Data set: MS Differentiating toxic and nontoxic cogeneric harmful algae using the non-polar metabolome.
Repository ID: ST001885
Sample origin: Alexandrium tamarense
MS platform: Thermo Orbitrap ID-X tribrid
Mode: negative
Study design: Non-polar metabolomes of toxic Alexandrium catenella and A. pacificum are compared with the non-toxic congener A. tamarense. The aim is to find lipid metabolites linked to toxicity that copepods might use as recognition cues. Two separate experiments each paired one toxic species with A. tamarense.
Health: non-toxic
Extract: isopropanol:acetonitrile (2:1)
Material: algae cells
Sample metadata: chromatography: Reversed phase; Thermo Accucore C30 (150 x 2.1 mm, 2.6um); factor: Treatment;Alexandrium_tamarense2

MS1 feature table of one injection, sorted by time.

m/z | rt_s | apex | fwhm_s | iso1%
665.536 | 158 | 9.5e5 | 4 | 44
555.462 | 158 | 9.1e5 | 5 | 36
524.441 | 158 | 9.0e5 | 9 | -
667.515 | 158 | 8.5e5 | 3 | 41
521.459 | 158 | 8.3e5 | 8 | 29
653.536 | 158 | 8.0e5 | 4 | 52
568.466 | 158 | 7.9e5 | 5 | -
707.547 | 158 | 7.8e5 | 4 | 45
583.494 | 158 | 7.6e5 | 3 | 38
597.473 | 158 | 7.5e5 | 4 | 40
695.547 | 158 | 7.3e5 | 4 | 57
623.525 | 158 | 7.2e5 | 4 | 57
723.542 | 158 | 7.2e5 | 3 | -
665.500 | 158 | 7.0e5 | 4 | 45
667.552 | 158 | 6.5e5 | 4 | 47
635.525 | 158 | 6.4e5 | 4 | 58
737.557 | 158 | 6.4e5 | 3 | 46
483.443 | 158 | 6.3e5 | 4 | 27
381.337 | 158 | 6.3e5 | 3 | -
772.477 | 158 | 6.3e5 | 3 | -
621.510 | 158 | 6.2e5 | 4 | 52
709.562 | 158 | 6.2e5 | 4 | 48
159.975 | 158 | 6.1e5 | 3 | -
537.417 | 158 | 6.1e5 | 3 | -
723.484 | 158 | 6.0e5 | 3 | -
711.448 | 158 | 5.8e5 | 3 | -
649.505 | 158 | 5.7e5 | 4 | 61
693.531 | 158 | 5.6e5 | 4 | 41
569.442 | 158 | 5.6e5 | 4 | -
412.351 | 158 | 5.5e5 | 3 | -
679.552 | 158 | 5.4e5 | 3 | 52
439.391 | 158 | 5.4e5 | 2 | -
639.520 | 158 | 4.9e5 | 4 | 57
497.386 | 158 | 4.9e5 | 4 | -
723.578 | 158 | 4.8e5 | 4 | 57
567.499 | 158 | 4.8e5 | 4 | -
540.436 | 158 | 4.8e5 | 4 | -
768.482 | 158 | 4.7e5 | 4 | -
705.531 | 158 | 4.4e5 | 4 | -
735.578 | 158 | 4.3e5 | 4 | 39
761.467 | 158 | 4.3e5 | 6 | 50
677.536 | 158 | 4.3e5 | 6 | 44
693.567 | 158 | 4.2e5 | 4 | 53
739.573 | 158 | 4.1e5 | 4 | 57
725.557 | 158 | 4.1e5 | 4 | 63
767.568 | 158 | 4.0e5 | 4 | 57
593.515 | 158 | 3.9e5 | 6 | -
619.494 | 158 | 3.9e5 | 4 | -
683.510 | 158 | 3.8e5 | 4 | -
651.557 | 158 | 3.8e5 | 4 | -
683.547 | 158 | 3.7e5 | 4 | -
685.407 | 158 | 3.7e5 | 3 | -
763.573 | 158 | 3.7e5 | 4 | -
749.557 | 158 | 3.6e5 | 4 | 39
707.583 | 158 | 3.6e5 | 3 | -
919.546 | 158 | 3.6e5 | 5 | -
705.567 | 158 | 3.6e5 | 5 | -
779.604 | 158 | 3.5e5 | 4 | -
482.394 | 158 | 3.5e5 | 5 | -
452.383 | 158 | 3.4e5 | 4 | -
777.589 | 158 | 3.3e5 | 3 | -
781.584 | 158 | 3.3e5 | 4 | -
597.510 | 158 | 3.2e5 | 4 | -
591.499 | 158 | 3.2e5 | 4 | -
781.620 | 158 | 3.2e5 | 3 | -
680.519 | 158 | 3.2e5 | 4 | -
555.426 | 158 | 3.1e5 | 4 | -
787.503 | 158 | 3.1e5 | 3 | -
681.458 | 158 | 3.1e5 | 10 | -
681.567 | 158 | 3.0e5 | 3 | -
697.562 | 158 | 3.0e5 | 4 | -
680.474 | 158 | 3.0e5 | 4 | -
231.932 | 158 | 2.9e5 | 4 | -
753.589 | 158 | 2.9e5 | 4 | -
737.594 | 158 | 2.9e5 | 4 | -
763.609 | 158 | 2.8e5 | 3 | -
293.176 | 158 | 2.7e5 | 5 | -
647.489 | 158 | 2.6e5 | 4 | -
807.451 | 158 | 2.5e5 | 4 | -
625.541 | 158 | 2.3e5 | 4 | -
441.395 | 158 | 2.3e5 | 4 | -
547.377 | 158 | 2.2e5 | 3 | -
851.625 | 158 | 2.2e5 | 4 | -
807.636 | 158 | 2.1e5 | 3 | -
575.468 | 158 | 2.0e5 | 3 | -
613.505 | 158 | 2.0e5 | 4 | -
725.594 | 158 | 1.9e5 | 8 | -
865.641 | 158 | 1.9e5 | 4 | -
765.625 | 158 | 1.7e5 | 3 | -
729.459 | 158 | 1.6e5 | 6 | -
577.483 | 158 | 8.0e5 | 3 | -
881.509 | 158 | 7.1e5 | 4 | 52
667.479 | 158 | 7.0e5 | 4 | 38
563.468 | 158 | 6.4e5 | 4 | 36
899.585 | 158 | 5.8e5 | 3 | 44
497.458 | 158 | 5.6e5 | 4 | -
356.158 | 158 | 5.2e5 | 2 | -
691.552 | 158 | 4.5e5 | 3 | -
895.554 | 158 | 4.1e5 | 4 | -
635.452 | 158 | 3.7e5 | 3 | -
621.437 | 158 | 3.6e5 | 2 | -
749.594 | 158 | 3.6e5 | 4 | -
682.490 | 158 | 3.5e5 | 5 | -
779.568 | 158 | 3.4e5 | 5 | -
821.615 | 158 | 3.1e5 | 4 | -
710.529 | 158 | 3.0e5 | 4 | -
695.583 | 158 | 2.9e5 | 4 | -
807.599 | 158 | 2.9e5 | 4 | -
767.604 | 158 | 2.8e5 | 5 | -
698.521 | 158 | 2.6e5 | 7 | -
853.605 | 158 | 2.5e5 | 4 | -
809.615 | 158 | 2.5e5 | 7 | -
353.163 | 158 | 2.4e5 | 2 | -
793.620 | 158 | 2.3e5 | 10 | -
849.646 | 158 | 2.2e5 | 4 | -
897.504 | 158 | 2.1e5 | 6 | -
711.578 | 158 | 2.0e5 | 17 | -
654.495 | 159 | 2.3e5 | 3 | -
913.601 | 159 | 2.3e5 | 6 | -
687.524 | 159 | 1.8e5 | 6 | -
1089.511 | 159 | 8.8e5 | 4 | 70
992.522 | 159 | 4.8e5 | 3 | 59
698.485 | 160 | 6.7e5 | 3 | -
597.391 | 160 | 5.6e5 | 5 | 41
255.233 | 160 | 3.7e5 | 6 | -
783.436 | 160 | 3.7e5 | 3 | 57
1185.768 | 160 | 2.7e5 | 3 | 73
930.518 | 160 | 2.5e5 | 4 | -
869.452 | 160 | 2.1e5 | 3 | -
966.917 | 160 | 1.9e5 | 3 | -
984.260 | 160 | 1.7e5 | 3 | -
755.474 | 160 | 5.3e5 | 6 | -
902.549 | 160 | 4.1e5 | 4 | -
929.527 | 161 | 8.0e5 | 4 | 52
1689.972 | 161 | 7.7e5 | 3 | 84
465.305 | 161 | 4.6e5 | 4 | -
883.468 | 161 | 3.7e5 | 3 | 58
998.540 | 161 | 3.5e5 | 5 | -
891.657 | 162 | 6.2e5 | 4 | 62
479.339 | 162 | 4.1e5 | 4 | -
696.469 | 162 | 1.6e5 | 4 | -
859.545 | 162 | 1.6e5 | 3 | -
1975.060 | 162 | 1.5e5 | 3 | -
687.448 | 162 | 5.4e5 | 5 | 58
281.249 | 162 | 3.8e5 | 4 | -
652.479 | 162 | 2.6e5 | 3 | -
1017.471 | 162 | 2.6e5 | 6 | 80
854.481 | 162 | 2.3e5 | 5 | -
1565.963 | 162 | 2.0e5 | 4 | -
1044.524 | 163 | 6.6e5 | 4 | -
838.605 | 163 | 3.0e5 | 3 | -
769.466 | 163 | 2.3e5 | 4 | -
503.390 | 163 | 1.9e5 | 3 | -
695.453 | 163 | 1.7e5 | 8 | -
903.657 | 163 | 1.6e5 | 3 | -
1022.658 | 163 | 4.7e5 | 3 | 73
1165.617 | 163 | 3.5e5 | 3 | 72
431.299 | 163 | 2.8e5 | 3 | -
527.396 | 163 | 2.4e5 | 4 | -
733.490 | 163 | 1.9e5 | 8 | -
669.458 | 163 | 1.9e5 | 2 | -
898.572 | 163 | 1.7e5 | 5 | -
480.342 | 163 | 1.7e5 | 3 | -
623.393 | 164 | 8.0e5 | 3 | 45
522.381 | 164 | 7.9e5 | 4 | 30
577.483 | 164 | 7.5e5 | 5 | 41
658.482 | 164 | 6.9e5 | 3 | 52
439.416 | 164 | 6.0e5 | 4 | 36
610.513 | 164 | 5.7e5 | 4 | -
341.269 | 164 | 5.2e5 | 3 | -
774.516 | 164 | 5.2e5 | 3 | 42
637.468 | 164 | 4.8e5 | 3 | 64
1303.670 | 164 | 4.2e5 | 4 | 72
853.478 | 164 | 4.1e5 | 3 | -
859.577 | 164 | 2.8e5 | 3 | -
887.541 | 164 | 2.7e5 | 5 | -
697.526 | 164 | 2.5e5 | 8 | -
839.519 | 164 | 2.1e5 | 3 | -
663.484 | 164 | 1.9e5 | 3 | -
576.430 | 164 | 1.9e5 | 3 | -
640.524 | 164 | 1.7e5 | 4 | -
851.564 | 164 | 1.5e5 | 10 | -
740.576 | 164 | 1.4e5 | 8 | -
854.564 | 164 | 1.4e5 | 6 | -
855.595 | 164 | 7.9e5 | 3 | 47
369.337 | 164 | 6.7e5 | 3 | -
579.499 | 164 | 6.1e5 | 10 | -
742.467 | 164 | 5.9e5 | 3 | 38
637.504 | 164 | 5.4e5 | 6 | -
837.548 | 164 | 5.0e5 | 3 | 43
509.458 | 164 | 4.5e5 | 4 | -
670.472 | 164 | 4.5e5 | 3 | 55
339.290 | 164 | 4.4e5 | 3 | -
780.521 | 164 | 4.1e5 | 2 | -
524.441 | 164 | 4.1e5 | 4 | -
540.473 | 164 | 3.6e5 | 4 | -
1045.530 | 164 | 3.3e5 | 8 | 58
719.452 | 164 | 3.3e5 | 7 | 51
870.454 | 164 | 3.0e5 | 4 | -
967.520 | 164 | 2.8e5 | 3 | -
622.505 | 164 | 2.6e5 | 3 | -
633.510 | 164 | 2.5e5 | 6 | -
858.574 | 164 | 2.4e5 | 4 | -
809.449 | 164 | 2.4e5 | 3 | -
631.458 | 164 | 2.3e5 | 2 | -
383.353 | 164 | 2.0e5 | 4 | -
777.589 | 164 | 1.9e5 | 11 | -
917.552 | 164 | 1.9e5 | 9 | -
550.457 | 164 | 1.9e5 | 5 | -
673.480 | 164 | 1.8e5 | 6 | -
763.573 | 164 | 1.7e5 | 8 | -
639.557 | 164 | 1.6e5 | 14 | -
749.557 | 164 | 1.5e5 | 4 | -
598.513 | 164 | 1.4e5 | 7 | -
620.534 | 164 | 1.4e5 | 7 | -
787.464 | 165 | 9.4e5 | 3 | 45
876.584 | 165 | 9.3e5 | 7 | 38
623.525 | 165 | 7.3e5 | 7 | -
873.504 | 165 | 5.6e5 | 4 | 64
738.456 | 165 | 5.5e5 | 3 | 53
621.510 | 165 | 5.5e5 | 9 | -
649.541 | 165 | 4.7e5 | 6 | 50
637.385 | 165 | 3.6e5 | 3 | 34
587.431 | 165 | 3.5e5 | 4 | -
989.548 | 165 | 3.0e5 | 4 | 85
549.490 | 165 | 2.7e5 | 9 | -
699.423 | 165 | 2.6e5 | 3 | -
757.466 | 165 | 2.6e5 | 3 | -
1007.599 | 165 | 2.5e5 | 3 | -
395.353 | 165 | 2.5e5 | 7 | -
785.452 | 165 | 2.4e5 | 3 | -
511.474 | 165 | 2.4e5 | 3 | -
684.488 | 165 | 2.0e5 | 4 | 53
759.482 | 165 | 1.8e5 | 6 | -
635.416 | 165 | 1.4e5 | 3 | -
708.587 | 165 | 1.4e5 | 3 | -
783.506 | 165 | 6.1e5 | 6 | 47
1744.014 | 165 | 5.1e5 | 3 | 122
1131.754 | 165 | 4.0e5 | 3 | 55
443.273 | 165 | 2.8e5 | 3 | -
897.569 | 165 | 2.3e5 | 8 | -
694.571 | 165 | 1.5e5 | 8 | -
828.454 | 166 | 9.5e5 | 4 | 52
815.598 | 166 | 3.5e5 | 3 | -
857.506 | 166 | 3.1e5 | 4 | 73
835.467 | 166 | 2.1e5 | 5 | -
818.082 | 166 | 1.5e5 | 3 | -
765.459 | 166 | 5.9e5 | 4 | 52
1940.231 | 166 | 2.1e5 | 3 | 86
723.448 | 166 | 1.8e5 | 3 | -
697.407 | 166 | 1.7e5 | 7 | -
1768.016 | 167 | 5.8e5 | 4 | 116
861.593 | 167 | 2.8e5 | 6 | -
866.470 | 167 | 1.6e5 | 4 | -
682.526 | 168 | 4.8e5 | 6 | 42
835.525 | 168 | 4.7e5 | 4 | 64
657.412 | 168 | 6.6e5 | 4 | 42
480.370 | 168 | 4.7e5 | 3 | 33
457.401 | 168 | 3.0e5 | 3 | -
735.436 | 168 | 2.3e5 | 4 | -
710.485 | 168 | 1.7e5 | 4 | -
793.620 | 168 | 1.6e5 | 4 | -
1013.549 | 168 | 1.6e5 | 3 | 59
761.594 | 168 | 1.6e5 | 6 | -
649.468 | 169 | 6.0e5 | 4 | 43
780.473 | 169 | 5.5e5 | 3 | 47
783.436 | 169 | 3.1e5 | 3 | -
656.466 | 169 | 2.4e5 | 4 | 50
453.432 | 169 | 1.7e5 | 7 | -
1070.540 | 169 | 1.6e5 | 3 | -
690.468 | 169 | 1.5e5 | 6 | -
541.412 | 169 | 5.8e5 | 3 | 31
860.590 | 169 | 4.7e5 | 7 | -
565.520 | 169 | 4.7e5 | 4 | 44
563.504 | 169 | 4.1e5 | 15 | -
702.480 | 169 | 3.6e5 | 4 | -
637.432 | 169 | 3.2e5 | 4 | 49
451.416 | 169 | 3.1e5 | 3 | -
734.483 | 169 | 2.4e5 | 3 | 63
823.569 | 169 | 1.8e5 | 7 | -
561.415 | 169 | 1.7e5 | 4 | -
510.462 | 169 | 1.7e5 | 9 | -
665.463 | 169 | 1.6e5 | 4 | -
653.572 | 169 | 1.5e5 | 4 | -
481.427 | 170 | 8.3e5 | 4 | -
721.469 | 170 | 5.8e5 | 7 | 55
862.548 | 170 | 4.3e5 | 4 | 60
683.474 | 170 | 4.0e5 | 5 | 51
833.509 | 170 | 3.9e5 | 4 | -
715.418 | 170 | 3.5e5 | 3 | -
591.499 | 170 | 3.4e5 | 10 | -
1771.035 | 170 | 3.4e5 | 2 | -
947.578 | 170 | 2.8e5 | 4 | 76
967.665 | 170 | 5.4e5 | 6 | 86
668.511 | 171 | 4.5e5 | 5 | -
634.469 | 171 | 4.4e5 | 6 | 43
756.527 | 171 | 3.3e5 | 3 | 55
768.475 | 171 | 2.1e5 | 3 | -
725.435 | 171 | 2.0e5 | 4 | -
1320.954 | 171 | 1.6e5 | 4 | -
663.484 | 171 | 1.4e5 | 4 | -
868.486 | 171 | 1.6e5 | 5 | -
1726.041 | 172 | 5.7e5 | 3 | 91
957.704 | 172 | 1.9e5 | 4 | 81
949.699 | 172 | 1.7e5 | 4 | -
994.577 | 172 | 1.7e5 | 3 | -
830.470 | 173 | 9.2e5 | 5 | 59
1916.124 | 173 | 8.5e5 | 4 | 94
957.559 | 173 | 7.0e5 | 4 | 62
590.446 | 173 | 4.2e5 | 3 | -
861.483 | 173 | 4.2e5 | 4 | 50
1117.542 | 173 | 4.1e5 | 6 | 63
767.474 | 173 | 3.9e5 | 4 | -
563.431 | 173 | 3.9e5 | 4 | -
533.459 | 173 | 3.4e5 | 7 | 41
839.564 | 173 | 3.1e5 | 6 | 57
459.327 | 173 | 2.6e5 | 7 | -
806.916 | 173 | 2.0e5 | 4 | -
958.551 | 173 | 1.8e5 | 5 | 81
665.483 | 173 | 1.8e5 | 10 | -
820.123 | 173 | 1.8e5 | 4 | -
275.202 | 173 | 1.8e5 | 3 | -
716.451 | 173 | 1.6e5 | 7 | -
1012.672 | 173 | 1.5e5 | 4 | -
680.511 | 173 | 4.5e5 | 4 | -
173.436 | 173 | 4.1e5 | 10 | -
740.532 | 173 | 3.0e5 | 3 | -
925.463 | 173 | 2.5e5 | 4 | 66
1729.050 | 173 | 2.3e5 | 4 | -
505.333 | 173 | 2.2e5 | 4 | -
1193.847 | 173 | 1.4e5 | 3 | -
681.412 | 174 | 8.4e5 | 3 | 44
1020.554 | 174 | 1.7e5 | 4 | -
566.487 | 174 | 5.1e5 | 6 | -
580.339 | 174 | 4.5e5 | 3 | -
662.464 | 174 | 4.2e5 | 3 | -
761.488 | 174 | 3.5e5 | 3 | 45
767.463 | 174 | 2.6e5 | 2 | 61
589.447 | 174 | 2.5e5 | 4 | -
711.578 | 174 | 2.0e5 | 6 | -
708.550 | 174 | 2.0e5 | 5 | -
494.430 | 174 | 1.7e5 | 6 | -
722.566 | 174 | 1.6e5 | 5 | -
521.459 | 175 | 6.8e5 | 7 | 45
723.484 | 175 | 5.4e5 | 6 | 68
1027.564 | 175 | 4.4e5 | 3 | 68
623.525 | 175 | 4.2e5 | 9 | -
466.399 | 175 | 3.9e5 | 4 | -
679.552 | 175 | 3.3e5 | 8 | -
680.474 | 175 | 3.2e5 | 4 | -
975.533 | 175 | 2.0e5 | 6 | -
1748.048 | 175 | 1.7e5 | 2 | -
794.452 | 175 | 1.6e5 | 4 | -
724.581 | 175 | 1.5e5 | 7 | -
725.521 | 175 | 1.5e5 | 4 | -
821.651 | 175 | 1.4e5 | 6 | -
625.385 | 175 | 5.8e5 | 4 | 43
747.484 | 175 | 4.7e5 | 8 | 55
611.525 | 175 | 3.9e5 | 6 | 44
950.600 | 175 | 3.6e5 | 3 | 54
663.448 | 175 | 2.6e5 | 7 | -
637.386 | 175 | 2.4e5 | 4 | -
736.581 | 175 | 1.6e5 | 10 | -
566.523 | 175 | 1.6e5 | 4 | -
750.477 | 175 | 1.4e5 | 3 | -
639.447 | 176 | 6.9e5 | 4 | 52
787.467 | 176 | 3.3e5 | 3 | 44
709.599 | 176 | 2.5e5 | 12 | 44
463.416 | 176 | 2.4e5 | 4 | -
669.437 | 176 | 2.3e5 | 4 | -
819.482 | 176 | 1.8e5 | 10 | -
564.507 | 176 | 1.7e5 | 8 | -
732.467 | 176 | 1.7e5 | 3 | -
927.533 | 176 | 1.4e5 | 2 | -
898.626 | 176 | 9.1e5 | 3 | 48
1047.552 | 176 | 3.6e5 | 3 | 64
693.494 | 176 | 2.1e5 | 4 | -
872.010 | 176 | 2.0e5 | 5 | -
710.440 | 176 | 2.0e5 | 2 | -
770.543 | 176 | 1.9e5 | 3 | -
711.423 | 176 | 1.8e5 | 3 | -
655.413 | 176 | 1.7e5 | 3 | -
867.559 | 177 | 4.5e5 | 5 | 78
778.457 | 177 | 3.4e5 | 4 | -
547.474 | 177 | 2.9e5 | 5 | 35
689.500 | 177 | 2.4e5 | 3 | 66
525.490 | 177 | 2.2e5 | 7 | -
596.534 | 177 | 1.4e5 | 14 | -
654.450 | 177 | 1.4e5 | 3 | -
823.569 | 178 | 9.7e5 | 4 | 42
577.483 | 178 | 6.2e5 | 6 | 37
462.359 | 178 | 5.8e5 | 4 | 27
467.448 | 178 | 5.3e5 | 8 | 32
664.479 | 178 | 5.1e5 | 4 | -
705.429 | 178 | 5.1e5 | 3 | 46
1002.689 | 178 | 3.8e5 | 4 | 73
691.479 | 178 | 3.1e5 | 6 | -
876.585 | 178 | 2.9e5 | 4 | 56
299.099 | 178 | 2.6e5 | 8 | -
527.353 | 178 | 2.5e5 | 3 | -
